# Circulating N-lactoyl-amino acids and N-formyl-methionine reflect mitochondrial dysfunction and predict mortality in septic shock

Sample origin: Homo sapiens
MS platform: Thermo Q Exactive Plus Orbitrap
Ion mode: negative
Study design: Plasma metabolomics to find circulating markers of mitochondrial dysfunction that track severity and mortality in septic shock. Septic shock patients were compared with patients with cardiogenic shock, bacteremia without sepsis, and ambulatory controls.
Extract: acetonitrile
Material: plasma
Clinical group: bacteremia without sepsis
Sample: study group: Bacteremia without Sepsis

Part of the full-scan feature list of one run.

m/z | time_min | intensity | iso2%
358.851 | 6.61 | 4.5e4 | -
272.883 | 6.61 | 4.2e4 | -
298.922 | 6.61 | 4.0e4 | -
135.030 | 6.63 | 7.6e5 | -
83.025 | 6.63 | 6.5e5 | -
194.906 | 6.63 | 6.1e5 | -
145.062 | 6.63 | 4.2e5 | -
165.040 | 6.63 | 4.1e5 | -
246.981 | 6.63 | 3.5e5 | -
107.045 | 6.63 | 3.2e5 | -
147.030 | 6.63 | 2.8e5 | -
204.971 | 6.63 | 2.4e5 | -
147.041 | 6.63 | 2.0e5 | -
328.984 | 6.63 | 1.7e5 | -
104.036 | 6.63 | 1.7e5 | -
286.974 | 6.63 | 1.5e5 | -
118.051 | 6.63 | 1.2e5 | -
131.046 | 6.63 | 1.2e5 | -
208.935 | 6.63 | 4.3e4 | -
203.067 | 6.65 | 3.7e5 | -
146.046 | 6.65 | 2.6e5 | -
178.973 | 6.65 | 1.1e5 | -
165.019 | 6.65 | 5.6e4 | -
335.047 | 6.67 | 6.5e5 | -
411.032 | 6.67 | 2.7e5 | -
114.055 | 6.67 | 1.7e5 | -
291.025 | 6.69 | 6.2e5 | -
935.193 | 6.69 | 3.8e5 | -
116.072 | 6.69 | 1.0e5 | -
143.082 | 6.71 | 8.2e5 | -
114.056 | 6.71 | 4.5e5 | -
347.003 | 6.71 | 3.8e5 | -
174.041 | 6.71 | 1.9e5 | -
348.999 | 6.71 | 1.8e5 | -
173.093 | 6.71 | 1.3e5 | -
159.114 | 6.72 | 8.5e5 | -
989.105 | 6.72 | 7.9e5 | -
203.104 | 6.72 | 7.1e5 | -
82.259 | 6.72 | 6.6e5 | -
292.100 | 6.72 | 6.3e5 | -
77.298 | 6.72 | 6.2e5 | -
697.017 | 6.72 | 5.7e5 | -
157.098 | 6.72 | 5.4e5 | -
73.232 | 6.72 | 5.3e5 | -
663.061 | 6.72 | 5.1e5 | -
215.067 | 6.72 | 4.8e5 | -
369.060 | 6.72 | 4.8e5 | -
166.509 | 6.72 | 4.3e5 | -
168.006 | 6.72 | 4.3e5 | -
337.021 | 6.72 | 4.2e5 | -
86.025 | 6.72 | 3.9e5 | -
169.976 | 6.72 | 3.6e5 | -
284.033 | 6.72 | 3.6e5 | -
233.078 | 6.72 | 3.6e5 | -
625.114 | 6.72 | 3.4e5 | -
288.395 | 6.72 | 2.8e5 | -
293.810 | 6.72 | 2.6e5 | -
73.023 | 6.72 | 2.6e5 | -
201.088 | 6.72 | 2.5e5 | -
123.545 | 6.72 | 2.5e5 | -
426.997 | 6.72 | 2.5e5 | -
88.039 | 6.72 | 2.4e5 | -
366.986 | 6.72 | 2.3e5 | -
255.233 | 6.72 | 2.2e5 | -
283.264 | 6.72 | 2.2e5 | -
101.048 | 6.72 | 2.1e5 | -
87.032 | 6.72 | 1.9e5 | -
96.009 | 6.72 | 1.8e5 | -
112.986 | 6.72 | 1.3e5 | -
311.019 | 6.74 | 4.7e5 | -
236.023 | 6.74 | 1.2e5 | -
100.040 | 6.74 | 1.0e5 | -
92.035 | 6.76 | 7.5e5 | -
78.959 | 6.76 | 5.1e5 | -
427.008 | 6.76 | 2.8e5 | -
83.025 | 6.78 | 7.9e5 | -
973.140 | 6.78 | 7.2e4 | -
205.035 | 6.80 | 6.8e5 | -
291.251 | 6.80 | 3.3e5 | -
91.030 | 6.80 | 2.4e5 | -
237.007 | 6.80 | 1.5e5 | -
636.084 | 6.80 | 8.4e4 | -
74.025 | 6.80 | 8.4e4 | -
141.022 | 6.80 | 7.9e4 | -
149.009 | 6.80 | 7.3e4 | -
188.056 | 6.80 | 6.7e4 | -
391.046 | 6.80 | 6.5e4 | -
936.196 | 6.80 | 6.1e4 | -
741.079 | 6.80 | 5.0e4 | -
87.032 | 6.80 | 3.4e4 | -
391.009 | 6.82 | 2.5e5 | -
212.075 | 6.82 | 2.4e5 | -
307.078 | 6.82 | 1.4e5 | -
314.055 | 6.82 | 1.1e5 | -
687.067 | 6.82 | 9.8e4 | -
411.031 | 6.82 | 7.6e4 | -
129.092 | 6.82 | 7.0e4 | -
158.989 | 6.82 | 6.2e4 | -
461.081 | 6.82 | 5.2e4 | -
336.051 | 6.82 | 4.4e4 | -
